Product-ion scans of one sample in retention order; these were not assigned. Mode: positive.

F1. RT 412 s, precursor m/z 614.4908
M (5-25%): 215.146, 309.193, 334.971, 361.219, 532.299, 547.445, 612.371
S (25-60%): 177.115, 597.474
Vs (60-100%): 614.489

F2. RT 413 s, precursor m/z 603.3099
M (5-25%): 133.083, 198.857, 382.983, 384.887, 431.244, 483.359, 487.710, 523.354, 542.363
Vs (60-100%): 603.318

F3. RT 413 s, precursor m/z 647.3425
M (5-25%): 189.123, 208.100, 227.161, 286.017, 367.295, 548.325, 569.466, 644.019, 644.057
Vs (60-100%): 647.334

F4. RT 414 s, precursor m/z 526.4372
M (5-25%): 89.061, 225.114, 231.126, 271.261, 315.291, 357.157
S (25-60%): 133.092, 510.418
Vs (60-100%): 509.408, 526.434

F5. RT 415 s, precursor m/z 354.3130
M (5-25%): 99.116, 105.036, 131.089, 147.078, 312.097, 312.276, 313.288, 333.306
S (25-60%): 332.305
Vs (60-100%): 331.301

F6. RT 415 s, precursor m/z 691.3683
W (0-5%): 339.287, 405.269, 418.234, 593.376
M (5-25%): 309.136, 367.198, 468.965, 571.434, 587.429
Vs (60-100%): 691.371

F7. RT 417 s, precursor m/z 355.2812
M (5-25%): 95.014, 117.074, 125.132, 142.108, 149.102, 161.100, 313.296, 332.305, 333.305
Vs (60-100%): 331.304

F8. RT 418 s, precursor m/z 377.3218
M (5-25%): 89.061, 90.062, 134.087, 189.139, 227.233, 250.790
S (25-60%): 133.085, 195.123, 271.263
Vs (60-100%): 377.327

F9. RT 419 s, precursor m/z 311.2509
Vs (60-100%): 85.101, 149.133, 171.132, 187.174, 193.147, 203.141, 221.101, 264.960, 271.214, 274.135

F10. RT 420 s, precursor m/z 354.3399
M (5-25%): 77.006, 101.050, 113.077, 117.077, 131.087, 147.085, 191.181, 313.295, 332.307
Vs (60-100%): 331.299

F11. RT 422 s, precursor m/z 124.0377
W (0-5%): 124.269
M (5-25%): 123.075, 124.039
Vs (60-100%): 124.089

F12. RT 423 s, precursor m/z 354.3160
W (0-5%): 97.049, 195.111, 209.158
M (5-25%): 111.116, 147.085, 332.305, 349.320
S (25-60%): 313.298, 354.321
Vs (60-100%): 331.303

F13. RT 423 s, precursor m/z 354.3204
M (5-25%): 77.002, 109.099, 183.099, 295.290, 314.284, 349.327
S (25-60%): 313.290, 332.306
Vs (60-100%): 331.302, 354.322

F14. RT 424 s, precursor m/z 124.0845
Vs (60-100%): 84.050, 107.064

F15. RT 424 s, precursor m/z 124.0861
W (0-5%): 124.213
M (5-25%): 123.089, 124.036
Vs (60-100%): 124.087

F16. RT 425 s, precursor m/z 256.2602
M (5-25%): 88.081, 102.093, 129.089, 135.115, 140.071, 196.008, 200.204, 231.123, 239.125
Vs (60-100%): 256.262

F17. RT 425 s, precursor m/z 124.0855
W (0-5%): 116.969
Vs (60-100%): 124.087

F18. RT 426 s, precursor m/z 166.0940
M (5-25%): 125.032, 148.084, 151.099
S (25-60%): 124.085
Vs (60-100%): 166.097

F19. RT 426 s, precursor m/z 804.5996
Vs (60-100%): 88.047, 89.055, 177.115, 219.125, 241.256, 253.138, 285.279, 351.250, 439.312, 610.633

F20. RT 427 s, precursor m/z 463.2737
M (5-25%): 215.048, 225.042, 281.807, 291.199, 371.156, 385.309, 461.184
S (25-60%): 384.317, 426.342
Vs (60-100%): 383.313

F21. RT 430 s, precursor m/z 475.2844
M (5-25%): 133.101, 163.096, 285.246, 434.217, 472.308, 473.314
S (25-60%): 307.113, 419.228
Vs (60-100%): 251.048, 363.173

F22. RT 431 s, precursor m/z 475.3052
M (5-25%): 225.997, 364.177, 411.176, 419.308, 437.255
S (25-60%): 251.043, 307.108, 308.108
Vs (60-100%): 363.174, 419.235

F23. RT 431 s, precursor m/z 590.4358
W (0-5%): 85.028, 191.104, 361.242, 413.382, 588.591
M (5-25%): 117.089, 229.198, 411.357, 412.370
Vs (60-100%): 590.431

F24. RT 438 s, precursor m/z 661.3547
M (5-25%): 213.122, 295.200, 300.305, 309.192, 361.305, 457.366, 541.421, 581.472, 658.426
Vs (60-100%): 661.360

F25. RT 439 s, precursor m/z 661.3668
M (5-25%): 89.058, 225.162, 286.852, 325.272, 334.892, 347.181, 370.312, 459.189, 623.452
Vs (60-100%): 661.359

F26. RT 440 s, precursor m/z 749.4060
M (5-25%): 133.086, 227.111, 233.027, 233.166, 325.263, 329.182, 345.061, 449.227, 669.492
Vs (60-100%): 749.403

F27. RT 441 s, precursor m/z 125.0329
Vs (60-100%): 123.006

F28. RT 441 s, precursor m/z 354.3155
M (5-25%): 95.014, 131.087, 313.290, 314.297, 332.307, 333.308, 349.311, 350.304
Vs (60-100%): 331.302, 354.319

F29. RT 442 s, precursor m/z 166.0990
W (0-5%): 148.097
M (5-25%): 120.055, 124.089, 125.086
Vs (60-100%): 166.097

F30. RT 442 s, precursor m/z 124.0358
W (0-5%): 123.065
M (5-25%): 123.090, 124.036
Vs (60-100%): 124.087

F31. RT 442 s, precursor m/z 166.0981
W (0-5%): 102.961
M (5-25%): 124.088, 126.016, 148.084
Vs (60-100%): 166.099

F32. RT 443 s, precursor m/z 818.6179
M (5-25%): 210.886, 281.853, 292.220, 356.207, 385.322, 437.194, 535.313, 549.425, 599.106
Vs (60-100%): 818.617

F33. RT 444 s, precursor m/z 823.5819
M (5-25%): 177.106, 195.127, 241.101, 258.816, 299.292, 493.252, 493.345, 735.352, 822.008
Vs (60-100%): 823.585

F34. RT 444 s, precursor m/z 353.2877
W (0-5%): 285.130
M (5-25%): 95.013, 117.076, 131.088, 171.120, 313.289, 314.306, 332.309, 349.312
Vs (60-100%): 331.304

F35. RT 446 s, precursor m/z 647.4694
M (5-25%): 303.154, 349.163, 375.288, 539.415, 588.569, 633.001, 644.012
S (25-60%): 117.091, 253.099
Vs (60-100%): 647.460

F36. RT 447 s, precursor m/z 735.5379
Vs (60-100%): 117.091, 160.910, 221.144, 269.042, 291.219, 302.035, 333.026, 345.142, 449.391, 732.607

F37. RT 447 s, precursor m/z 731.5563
S (25-60%): 113.059, 161.142, 167.090, 221.133, 369.228, 387.333, 419.153, 533.458, 714.548
Vs (60-100%): 177.111

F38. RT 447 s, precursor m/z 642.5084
W (0-5%): 97.102, 141.009, 254.092, 386.710, 640.454
M (5-25%): 133.084, 168.035, 625.491, 626.491
Vs (60-100%): 642.516

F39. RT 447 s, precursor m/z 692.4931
W (0-5%): 89.062, 133.092, 175.127, 349.294, 414.196, 538.403, 589.901, 659.473, 690.430
Vs (60-100%): 692.496

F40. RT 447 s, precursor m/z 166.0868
S (25-60%): 148.090
Vs (60-100%): 124.089

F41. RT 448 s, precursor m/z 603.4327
S (25-60%): 167.058
Vs (60-100%): 157.114, 205.112, 211.245, 355.295, 377.254, 439.063, 581.397, 586.251, 601.461

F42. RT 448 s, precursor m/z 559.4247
M (5-25%): 101.061, 237.115, 311.131, 385.308, 429.279, 486.091, 525.242, 540.385, 540.944
Vs (60-100%): 559.417

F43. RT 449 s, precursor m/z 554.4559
M (5-25%): 223.157, 240.160, 327.183, 395.287, 539.427
S (25-60%): 89.058, 133.087, 537.438, 538.443
Vs (60-100%): 554.459

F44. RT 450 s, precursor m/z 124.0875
W (0-5%): 124.121
M (5-25%): 123.093
S (25-60%): 124.039
Vs (60-100%): 124.089

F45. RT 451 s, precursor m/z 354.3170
W (0-5%): 85.102, 111.123
M (5-25%): 95.013, 117.076, 313.302, 314.300, 332.312, 349.313
Vs (60-100%): 331.306, 354.319

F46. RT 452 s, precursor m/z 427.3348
M (5-25%): 95.088, 147.116, 165.129, 263.057, 265.211, 324.333, 326.350, 385.165, 425.280
Vs (60-100%): 427.340

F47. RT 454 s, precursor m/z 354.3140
M (5-25%): 97.103, 99.064, 101.043, 131.092, 147.081, 253.108, 332.302
S (25-60%): 313.298
Vs (60-100%): 331.305, 354.319

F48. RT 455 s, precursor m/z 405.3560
M (5-25%): 251.115
S (25-60%): 133.087, 139.148, 141.166, 177.118, 196.120, 217.072, 300.300, 369.911
Vs (60-100%): 195.118

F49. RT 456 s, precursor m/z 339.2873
W (0-5%): 310.863, 319.163, 337.227
M (5-25%): 265.106
Vs (60-100%): 339.285

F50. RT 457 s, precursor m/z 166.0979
M (5-25%): 107.055, 125.066
S (25-60%): 124.089
Vs (60-100%): 166.100

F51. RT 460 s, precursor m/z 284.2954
S (25-60%): 109.101, 190.057
Vs (60-100%): 101.058, 123.122, 157.126, 213.143, 265.240, 282.293

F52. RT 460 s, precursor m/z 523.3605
M (5-25%): 155.062, 165.091, 168.037, 178.969, 189.152, 314.275, 321.023, 521.334, 521.368
Vs (60-100%): 523.365

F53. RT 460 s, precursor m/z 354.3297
W (0-5%): 79.025, 350.314
M (5-25%): 99.063, 117.072, 313.291, 314.297, 349.312, 351.324
S (25-60%): 332.306
Vs (60-100%): 331.303

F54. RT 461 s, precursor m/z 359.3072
M (5-25%): 125.128, 249.260, 254.111, 270.178, 303.299, 319.219, 334.300, 342.307
S (25-60%): 267.268
Vs (60-100%): 341.308

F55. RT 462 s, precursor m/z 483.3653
M (5-25%): 125.099, 151.016, 199.913, 300.057, 321.300, 381.313, 399.218, 447.454
S (25-60%): 189.105
Vs (60-100%): 483.365

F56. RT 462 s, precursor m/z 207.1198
S (25-60%): 148.085, 180.133, 190.090
Vs (60-100%): 165.109

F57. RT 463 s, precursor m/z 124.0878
W (0-5%): 107.067
Vs (60-100%): 124.089

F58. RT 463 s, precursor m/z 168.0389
M (5-25%): 151.012, 151.086
Vs (60-100%): 168.035

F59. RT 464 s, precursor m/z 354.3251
W (0-5%): 75.023, 97.100, 113.077, 133.106
M (5-25%): 131.093, 313.294, 333.308, 349.308
S (25-60%): 332.303
Vs (60-100%): 331.299

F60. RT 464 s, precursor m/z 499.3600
M (5-25%): 168.045, 213.107, 248.011, 283.165, 354.058, 381.283, 439.339, 482.350, 497.358
Vs (60-100%): 499.353

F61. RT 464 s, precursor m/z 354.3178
M (5-25%): 95.016, 97.100, 99.060, 314.292, 333.297
S (25-60%): 313.290, 332.306, 349.315
Vs (60-100%): 331.302, 354.317

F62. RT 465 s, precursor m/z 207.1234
M (5-25%): 161.072, 164.116, 166.105
S (25-60%): 165.116
Vs (60-100%): 207.126

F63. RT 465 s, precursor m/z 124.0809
M (5-25%): 123.093, 124.037
Vs (60-100%): 124.087

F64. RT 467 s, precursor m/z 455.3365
M (5-25%): 107.965, 247.171, 267.121, 373.298, 386.276
S (25-60%): 123.041, 171.047, 245.102, 412.966
Vs (60-100%): 455.330

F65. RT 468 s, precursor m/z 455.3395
M (5-25%): 168.038, 189.127, 221.117, 311.296, 439.266
Vs (60-100%): 455.336

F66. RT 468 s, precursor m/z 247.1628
W (0-5%): 206.119
M (5-25%): 163.102, 175.982, 205.142, 226.114
S (25-60%): 247.166
Vs (60-100%): 124.089

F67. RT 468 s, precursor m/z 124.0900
W (0-5%): 123.070, 124.008, 124.066, 124.116
M (5-25%): 123.093, 124.038
Vs (60-100%): 124.088

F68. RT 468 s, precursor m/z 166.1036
M (5-25%): 125.096
S (25-60%): 148.084
Vs (60-100%): 124.088

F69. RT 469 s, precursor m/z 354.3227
W (0-5%): 295.297, 314.299
M (5-25%): 95.016, 313.296, 332.304, 333.301, 349.319, 350.321
Vs (60-100%): 331.302, 354.319

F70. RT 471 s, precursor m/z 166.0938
W (0-5%): 96.922, 120.101, 125.081
M (5-25%): 124.090
Vs (60-100%): 166.097

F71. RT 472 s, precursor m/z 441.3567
M (5-25%): 137.061, 173.138, 322.311, 322.964, 383.165, 385.233, 395.149, 405.342, 427.366
Vs (60-100%): 441.356

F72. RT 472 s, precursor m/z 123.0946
Vs (60-100%): 123.090

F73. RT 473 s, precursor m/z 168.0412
M (5-25%): 108.060
S (25-60%): 109.003, 125.092, 140.071, 152.003
Vs (60-100%): 151.009

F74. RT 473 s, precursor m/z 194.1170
M (5-25%): 117.091
Vs (60-100%): 194.115

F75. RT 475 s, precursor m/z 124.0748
W (0-5%): 123.089, 123.877
M (5-25%): 124.036
Vs (60-100%): 124.086

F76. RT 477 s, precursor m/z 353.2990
M (5-25%): 95.014, 99.062, 117.071, 131.088, 159.116, 313.288, 332.305, 349.314
S (25-60%): 353.300
Vs (60-100%): 331.300

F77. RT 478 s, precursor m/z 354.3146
W (0-5%): 99.059, 117.072
M (5-25%): 113.079, 131.087, 313.295, 314.290, 332.304, 349.312
Vs (60-100%): 331.301, 354.318

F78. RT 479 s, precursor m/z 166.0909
S (25-60%): 123.090
Vs (60-100%): 124.085, 125.091

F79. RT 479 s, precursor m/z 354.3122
M (5-25%): 101.039, 145.103, 147.080, 149.100, 313.293, 333.303, 349.319
S (25-60%): 332.306
Vs (60-100%): 331.303, 354.315

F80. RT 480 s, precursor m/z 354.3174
W (0-5%): 97.099, 314.299
M (5-25%): 77.006, 131.088, 147.080, 313.292, 349.314
S (25-60%): 332.303
Vs (60-100%): 331.304, 354.318

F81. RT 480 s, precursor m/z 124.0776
W (0-5%): 123.063, 123.087, 123.965
M (5-25%): 124.036
Vs (60-100%): 124.087

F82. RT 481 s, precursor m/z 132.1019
S (25-60%): 86.099
Vs (60-100%): 132.102

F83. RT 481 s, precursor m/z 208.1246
M (5-25%): 166.108, 167.101, 170.010
S (25-60%): 126.075, 150.066, 208.128
Vs (60-100%): 165.115

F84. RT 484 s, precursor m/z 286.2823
S (25-60%): 103.076, 121.097, 151.005, 163.149, 223.863, 229.218, 259.279, 268.221
Vs (60-100%): 85.102, 244.114

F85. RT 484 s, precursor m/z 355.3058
M (5-25%): 85.044, 99.064, 131.089, 313.291, 314.301, 349.320, 350.317, 353.276
S (25-60%): 332.312
Vs (60-100%): 331.301

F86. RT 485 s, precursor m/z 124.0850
W (0-5%): 83.059
Vs (60-100%): 124.088

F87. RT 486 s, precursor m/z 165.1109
Vs (60-100%): 124.089, 165.114

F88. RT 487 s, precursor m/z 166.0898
M (5-25%): 124.034, 131.087, 150.068
S (25-60%): 110.059, 125.094
Vs (60-100%): 124.086

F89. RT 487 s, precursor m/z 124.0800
W (0-5%): 123.095
M (5-25%): 124.038
Vs (60-100%): 124.087

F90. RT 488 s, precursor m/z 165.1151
M (5-25%): 125.074
Vs (60-100%): 124.086, 148.089, 165.112

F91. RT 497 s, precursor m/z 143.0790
M (5-25%): 84.056, 85.036, 102.065, 125.063
Vs (60-100%): 101.072

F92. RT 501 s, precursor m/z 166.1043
M (5-25%): 108.071
Vs (60-100%): 124.089

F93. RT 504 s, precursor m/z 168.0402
M (5-25%): 108.999, 110.044
S (25-60%): 151.009, 152.007
Vs (60-100%): 168.037

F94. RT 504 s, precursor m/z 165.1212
M (5-25%): 148.097
S (25-60%): 103.051, 107.064, 124.035
Vs (60-100%): 124.088

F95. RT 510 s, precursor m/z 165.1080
W (0-5%): 148.083
M (5-25%): 147.091
S (25-60%): 125.078
Vs (60-100%): 124.087, 165.111

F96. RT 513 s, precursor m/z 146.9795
W (0-5%): 87.017, 124.147
M (5-25%): 130.025, 146.980
S (25-60%): 104.043
Vs (60-100%): 123.964

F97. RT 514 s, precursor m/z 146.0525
W (0-5%): 134.048
M (5-25%): 85.041, 103.050, 105.954, 132.962
S (25-60%): 103.954, 121.965, 123.966
Vs (60-100%): 104.044

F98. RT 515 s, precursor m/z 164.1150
M (5-25%): 83.063, 107.062, 122.069
Vs (60-100%): 164.114

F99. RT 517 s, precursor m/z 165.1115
M (5-25%): 123.089, 124.055, 125.070, 148.087
Vs (60-100%): 124.087, 165.112

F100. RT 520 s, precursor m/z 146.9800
M (5-25%): 103.049, 105.043, 105.956, 122.972
S (25-60%): 104.047, 130.028
Vs (60-100%): 123.967, 146.980

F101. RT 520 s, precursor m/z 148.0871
M (5-25%): 104.047, 105.952, 106.947, 123.964, 130.022
Vs (60-100%): 148.087

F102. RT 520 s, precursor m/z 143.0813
S (25-60%): 121.967
Vs (60-100%): 101.072, 143.078

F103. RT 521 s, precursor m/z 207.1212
W (0-5%): 190.090
M (5-25%): 148.091, 149.070, 167.108, 189.112
S (25-60%): 165.116
Vs (60-100%): 207.125

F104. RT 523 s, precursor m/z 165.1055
M (5-25%): 124.060
S (25-60%): 125.068, 148.089
Vs (60-100%): 124.081

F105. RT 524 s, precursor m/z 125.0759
S (25-60%): 116.968
Vs (60-100%): 97.080, 107.065

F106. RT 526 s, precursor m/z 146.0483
M (5-25%): 86.121, 103.048, 104.955
S (25-60%): 123.968, 130.024, 133.956
Vs (60-100%): 104.045, 121.964

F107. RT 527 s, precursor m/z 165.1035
M (5-25%): 90.854
Vs (60-100%): 124.089

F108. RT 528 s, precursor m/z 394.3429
S (25-60%): 374.998, 392.246
Vs (60-100%): 168.036, 229.109, 232.985, 254.033, 295.169, 349.089, 354.965, 355.086

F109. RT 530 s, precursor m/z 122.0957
S (25-60%): 122.062
Vs (60-100%): 121.964, 122.092

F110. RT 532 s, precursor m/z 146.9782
M (5-25%): 104.963, 105.954, 133.957
S (25-60%): 123.964, 130.021
Vs (60-100%): 104.045

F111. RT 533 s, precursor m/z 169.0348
W (0-5%): 82.030
M (5-25%): 85.040, 111.043, 125.076, 150.099
S (25-60%): 152.003
Vs (60-100%): 169.034

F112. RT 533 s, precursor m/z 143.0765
Vs (60-100%): 101.071

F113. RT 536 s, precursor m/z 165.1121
M (5-25%): 125.073, 137.110
S (25-60%): 83.060, 120.085
Vs (60-100%): 124.087, 165.116

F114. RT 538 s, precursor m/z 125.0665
W (0-5%): 123.889, 123.960, 124.034
M (5-25%): 125.085
Vs (60-100%): 124.087

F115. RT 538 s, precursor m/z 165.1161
M (5-25%): 83.058, 124.047
S (25-60%): 125.071
Vs (60-100%): 124.087

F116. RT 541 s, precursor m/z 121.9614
Vs (60-100%): 105.070, 121.965

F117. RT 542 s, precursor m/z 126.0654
W (0-5%): 124.838
M (5-25%): 126.035, 126.094
Vs (60-100%): 125.086, 126.066

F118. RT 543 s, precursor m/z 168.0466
M (5-25%): 124.083
S (25-60%): 82.938, 93.054, 101.063, 150.059
Vs (60-100%): 152.004

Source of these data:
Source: Homo sapiens
Acquired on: maXis
Preparation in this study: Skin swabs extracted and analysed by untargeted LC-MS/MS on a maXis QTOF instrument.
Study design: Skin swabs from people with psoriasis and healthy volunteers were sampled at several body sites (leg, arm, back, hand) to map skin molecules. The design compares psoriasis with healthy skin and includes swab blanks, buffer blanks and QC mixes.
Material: skin swab
Clinical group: healthy
Study: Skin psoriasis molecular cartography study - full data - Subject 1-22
